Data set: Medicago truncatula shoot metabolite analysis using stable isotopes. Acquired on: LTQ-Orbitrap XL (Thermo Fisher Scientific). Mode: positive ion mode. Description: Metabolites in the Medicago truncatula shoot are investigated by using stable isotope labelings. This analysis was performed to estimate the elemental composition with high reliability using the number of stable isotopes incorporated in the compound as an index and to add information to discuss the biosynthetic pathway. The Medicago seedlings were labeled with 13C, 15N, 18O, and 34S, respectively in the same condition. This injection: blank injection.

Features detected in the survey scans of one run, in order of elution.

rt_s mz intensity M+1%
2776 320.207 1.1e4 -
2776 604.370 9.6e3 -
2777 297.083 3.3e4 -
2777 372.320 1.4e4 -
2777 753.619 1.3e4 -
2779 782.597 3.8e4 45
2779 427.213 1.6e4 -
2779 692.515 1.6e4 -
2779 856.775 1.5e4 -
2779 603.300 1.3e4 -
2779 601.284 1.2e4 -
2780 786.586 2.4e4 -
2780 708.491 1.6e4 -
2780 927.269 1.3e4 -
2780 311.147 1.0e4 -
2782 338.334 2.0e4 -
2782 771.575 1.7e4 -
2782 323.241 1.3e4 -
2782 346.286 1.0e4 -
2784 745.559 3.9e4 -
2784 611.305 2.0e4 -
2784 149.024 1.3e4 -
2785 726.371 3.4e4 -
2785 606.350 2.5e4 -
2785 712.465 2.1e4 -
2785 557.916 1.6e4 -
2785 801.238 1.5e4 -
2785 860.539 1.4e4 -
2785 435.252 1.4e4 -
2785 369.153 1.3e4 -
2785 483.221 1.2e4 -
2785 540.303 9.5e3 -
2787 608.624 3.8e4 -
2787 459.357 3.2e4 -
2787 535.401 2.4e4 65
2787 445.224 2.0e4 -
2787 188.624 1.8e4 -
2787 626.368 1.2e4 -
2787 469.315 1.2e4 -
2787 547.274 1.1e4 -
2787 188.655 9.6e3 -
2789 672.455 3.3e4 -
2789 614.644 3.3e4 -
2789 647.327 1.8e4 -
2789 799.569 1.7e4 -
2789 154.159 1.6e4 -
2789 789.623 1.5e4 -
2789 417.210 1.5e4 -
2789 778.537 1.4e4 -
2789 437.245 1.2e4 -
2790 788.545 3.1e4 -
2790 762.583 2.2e4 -
2790 566.318 1.7e4 -
2790 629.316 1.7e4 -
2790 736.514 1.6e4 -
2790 758.507 1.6e4 -
2790 411.200 1.6e4 -
2790 437.216 1.4e4 -
2790 397.239 1.4e4 -
2792 613.321 1.5e4 -
2792 329.269 1.5e4 -
2792 360.239 1.1e4 -
2793 725.438 2.0e4 -
2793 590.355 1.3e4 -
2793 769.502 1.1e4 -
2795 779.615 2.0e4 -
2795 501.232 1.3e4 -
2795 780.638 1.3e4 -
2795 729.313 1.3e4 -
2795 299.259 1.3e4 -
2795 614.412 1.1e4 -
2795 427.231 1.1e4 -
2795 746.573 9.9e3 -
2797 782.604 3.8e4 -
2797 338.351 2.4e4 -
2797 312.327 2.1e4 -
2797 783.545 1.8e4 -
2798 338.349 2.5e4 -
2798 853.765 1.7e4 -
2798 422.239 1.3e4 -
2798 553.263 1.1e4 -
2798 311.147 1.1e4 -
2798 721.503 1.1e4 -
2800 769.559 2.6e4 -
2800 338.334 2.0e4 -
2800 383.205 1.8e4 -
2800 758.507 1.7e4 -
2802 731.488 1.7e4 -
2802 434.239 1.4e4 -
2802 469.315 1.1e4 -
2803 782.533 3.1e4 -
2803 782.645 2.7e4 -
2803 188.642 1.7e4 -
2803 172.153 1.5e4 -
2803 508.276 1.3e4 -
2803 758.488 1.1e4 -
2803 251.186 1.1e4 -
2805 758.525 2.7e4 -
2805 400.362 2.1e4 -
2805 782.618 1.8e4 -
2805 513.388 1.8e4 -
2805 149.024 1.7e4 -
2805 599.488 1.6e4 -
2805 115.076 1.5e4 -
2807 758.621 1.9e4 -
2807 141.091 1.7e4 -
2807 250.159 1.5e4 -
2808 606.386 1.7e4 -
2808 645.311 1.5e4 -
2808 188.601 1.3e4 -
2808 631.331 1.2e4 -
2808 169.086 1.2e4 -
2808 478.302 1.2e4 -
2808 356.218 1.1e4 -
2810 758.512 1.7e4 -
2810 473.216 1.7e4 -
2810 816.651 1.5e4 76
2811 631.274 4.0e4 -
2811 700.501 3.1e4 -
2811 651.444 3.1e4 -
2811 606.618 2.7e4 -
2811 200.309 2.2e4 -
2811 692.515 1.8e4 -
2811 729.472 1.6e4 -
2811 342.254 1.5e4 -
2811 782.064 1.5e4 -
2811 188.608 1.4e4 -
2811 172.170 1.4e4 -
2811 352.197 1.4e4 -
2811 598.492 1.4e4 -
2811 552.339 1.3e4 -
2811 592.370 1.1e4 -
2811 495.258 1.1e4 -
2813 777.669 2.7e4 -
2813 754.539 2.1e4 -
2813 200.306 1.9e4 -
2813 771.575 1.7e4 -
2813 481.242 1.5e4 -
2813 110.020 1.4e4 -
2813 196.091 1.4e4 -
2813 378.249 1.3e4 -
2815 590.355 1.3e4 -
2815 736.486 1.2e4 -
2815 806.634 1.2e4 -
2815 266.233 1.0e4 -
2816 730.541 2.1e4 -
2816 469.205 1.6e4 -
2816 555.463 1.1e4 -
2818 780.638 1.5e4 -
2818 779.615 1.5e4 -
2818 498.328 1.4e4 -
2818 761.517 1.4e4 -
2820 770.572 3.0e4 -
2820 782.533 2.3e4 -
2820 786.587 2.1e4 -
2820 439.231 1.6e4 -
2820 434.276 1.5e4 -
2820 854.768 1.5e4 -
2820 382.244 1.0e4 -
2822 577.491 1.7e4 -
2822 319.225 1.5e4 -
2822 853.765 1.2e4 -
2823 758.503 1.8e4 -
2823 383.205 1.6e4 -
2823 608.394 1.3e4 -
2825 738.506 3.2e4 -
2825 324.202 1.3e4 -
2825 390.213 1.3e4 -
2827 406.244 1.7e4 -
2827 807.637 1.3e4 -
2827 804.576 1.3e4 -
2828 743.543 3.5e4 -
2828 775.663 3.4e4 -
2828 688.464 3.1e4 -
2828 685.445 2.5e4 46
2828 393.228 1.8e4 -
2828 577.309 1.5e4 -
2828 724.522 1.4e4 -
2828 547.274 1.4e4 -
2828 613.321 1.2e4 -
2830 776.666 3.9e4 -
2830 802.682 3.0e4 -
2830 713.505 2.6e4 -
2830 812.543 2.6e4 -
2830 782.618 2.1e4 -
2830 810.602 2.0e4 -
2830 188.629 1.9e4 -
2830 746.508 1.6e4 -
2830 188.637 1.6e4 -
2830 287.270 1.6e4 -
2830 223.989 1.6e4 -
2830 469.205 1.5e4 -
2830 746.572 1.3e4 -
2830 722.497 1.3e4 -
2830 334.187 1.2e4 -
2830 855.771 1.1e4 -
2830 810.647 1.1e4 -
2832 230.140 2.7e4 -
2832 491.375 2.2e4 -
2832 125.071 1.4e4 -
2832 601.284 1.3e4 -
2832 580.334 1.2e4 -
2832 606.350 1.2e4 -
2832 876.561 1.1e4 -
2834 646.287 3.9e4 -
2834 782.549 3.1e4 -
2834 651.243 3.0e4 -
2834 423.200 1.4e4 -
2834 155.107 1.4e4 -
2835 710.485 2.1e4 -
2835 577.170 1.1e4 -
2835 495.258 1.0e4 -
2835 110.020 1.0e4 -
2837 399.255 1.9e4 -
2837 782.620 1.8e4 -
2837 577.592 1.5e4 -
2837 354.319 1.5e4 -
2837 645.311 1.3e4 -
2837 753.619 1.3e4 -
2837 541.263 1.2e4 -
2839 272.259 2.9e4 -
2839 764.546 2.1e4 -
2839 513.232 1.9e4 -
2839 478.302 1.9e4 -
2839 598.492 1.7e4 -
2839 188.636 1.7e4 -
2839 590.355 1.6e4 -
2839 524.308 1.5e4 -
2839 696.549 1.5e4 -
2839 603.300 1.5e4 -
2839 1469.061 1.5e4 -
2839 667.516 1.5e4 -
2839 711.540 1.4e4 -
2839 689.497 1.3e4 -
2839 541.300 1.1e4 -
2839 630.386 1.0e4 -
2841 721.503 1.3e4 -
2841 564.339 9.6e3 -
2843 582.378 1.5e4 -
2844 526.287 1.4e4 -
2846 758.525 2.2e4 -
2846 601.515 2.0e4 -
2846 802.537 1.4e4 -
2846 782.064 1.1e4 -
2848 205.086 4.0e4 -
2848 172.116 3.3e4 -
2848 327.154 2.4e4 -
2848 116.053 1.4e4 -
2848 467.226 1.4e4 -
2848 702.553 1.2e4 -
2848 1023.783 1.2e4 -
2848 169.086 1.1e4 -
2848 810.647 9.9e3 -
2850 815.637 3.6e4 -
2850 774.659 3.3e4 -
2850 739.509 1.9e4 -
2850 522.292 1.7e4 -
2850 849.514 1.4e4 -
2850 417.241 1.3e4 -
2850 501.232 1.3e4 -
2850 613.321 1.3e4 -
2850 778.537 1.3e4 -
2850 876.664 1.2e4 -
2850 498.328 1.1e4 -
2850 497.273 9.7e3 -
2852 773.590 3.4e4 -
2852 597.489 3.1e4 -
2852 372.348 2.4e4 -
2852 774.604 2.3e4 -
2852 394.330 2.3e4 -
2852 123.092 2.1e4 -
2852 555.463 1.5e4 -
2852 708.491 1.5e4 -
2852 647.326 1.3e4 -
2852 304.176 1.2e4 -
2852 797.664 1.2e4 -
2852 469.315 1.1e4 -
2854 247.167 2.1e4 -
2854 781.621 1.9e4 -
2854 547.274 1.6e4 -
2854 666.399 1.5e4 -
2854 854.566 1.3e4 -
2854 125.071 1.1e4 -
2854 172.170 1.1e4 -
2855 188.621 1.6e4 -
2855 599.488 1.5e4 -
2855 319.225 1.4e4 -
2855 575.486 1.4e4 -
2855 125.090 1.2e4 -
2855 1469.061 1.1e4 -
2857 568.334 1.7e4 -
2857 808.640 1.4e4 -
2857 264.175 1.4e4 -
2857 334.186 1.2e4 -
2857 761.517 1.2e4 -
2859 321.167 1.8e4 -
2859 224.144 1.3e4 -
2859 540.302 1.1e4 -
2861 267.269 2.7e4 -
2861 577.173 1.6e4 -
2861 481.242 1.4e4 -
2861 528.302 1.2e4 -
2861 188.653 1.1e4 -
2861 557.258 1.1e4 -
2863 589.351 1.8e4 -
2863 813.547 1.5e4 -
2863 643.398 1.4e4 -
2863 266.233 1.2e4 -
2863 539.284 1.1e4 -
2864 806.572 1.5e4 -
2864 434.239 1.5e4 -
2864 157.086 1.4e4 -
2864 322.187 9.3e3 -
2866 722.508 1.9e4 -
2866 730.495 1.8e4 -
2866 587.305 1.4e4 -
2866 431.190 1.3e4 -
2866 889.531 1.1e4 -
2866 374.218 1.0e4 -
2866 189.894 9.9e3 -
2868 759.546 1.7e4 -
2868 832.638 1.6e4 -
2868 483.221 1.4e4 -
2868 427.213 1.3e4 -
2868 770.646 1.3e4 -
2868 404.265 1.2e4 -
2868 478.302 1.2e4 -
2868 464.286 1.2e4 -
2870 603.367 1.6e4 -
2870 369.301 1.5e4 -
2870 329.269 1.5e4 -
2870 342.255 1.1e4 -
2870 395.168 1.1e4 -
2870 856.775 1.0e4 -
2872 758.519 1.9e4 -
2872 551.372 1.3e4 -
2872 689.497 1.3e4 -
2872 468.281 1.0e4 -
2874 759.602 1.8e4 -
2874 423.200 1.3e4 -
2874 590.355 1.3e4 -
2875 788.606 2.5e4 -
2875 729.471 1.6e4 -
2875 409.221 1.4e4 -
2875 508.276 1.4e4 -
2875 469.205 1.2e4 -
2875 409.184 1.2e4 -
2875 154.159 9.7e3 -
2877 678.480 3.1e4 37
2877 780.618 1.8e4 -
2877 1023.783 1.5e4 -
2877 470.261 1.3e4 -
2879 782.621 1.9e4 -
2879 601.518 1.6e4 -
2879 252.175 1.2e4 -
2879 720.564 1.1e4 -
2883 666.641 1.5e4 -
2883 547.274 1.5e4 -
2883 467.226 1.4e4 -
2883 806.634 1.4e4 -
2883 552.339 1.0e4 -
2883 849.514 9.8e3 -
2885 200.316 2.0e4 -
2885 759.603 1.8e4 -
2885 611.305 1.2e4 -
2885 872.609 1.1e4 -
2886 804.688 2.6e4 -
2886 308.295 1.6e4 -
2886 163.133 1.6e4 -
2886 434.276 1.4e4 -
2886 577.096 1.4e4 -
2886 590.355 1.3e4 -
2886 638.610 1.3e4 -
2886 575.305 1.2e4 -
2888 125.090 1.4e4 -
2888 125.071 1.1e4 -
2890 355.173 1.4e4 -
2890 480.281 1.3e4 -
2890 564.339 1.2e4 -
2890 526.287 1.2e4 -
2890 462.271 1.2e4 -
2890 354.319 1.1e4 -
2892 590.427 3.7e4 42
2892 443.241 1.6e4 -
2894 427.213 1.5e4 -
2894 577.132 1.2e4 -
2896 608.365 1.2e4 -
2896 330.291 1.0e4 -
2899 272.151 2.7e4 -
2899 464.250 1.6e4 -
2899 1023.784 1.4e4 -
2899 409.221 1.2e4 -
2899 534.328 1.1e4 -
2899 252.175 1.0e4 -
2901 546.401 4.0e4 -
2901 454.281 3.3e4 -
2901 612.182 3.1e4 -
2901 744.585 1.5e4 -
2901 1469.061 1.4e4 -
2901 758.502 1.3e4 -
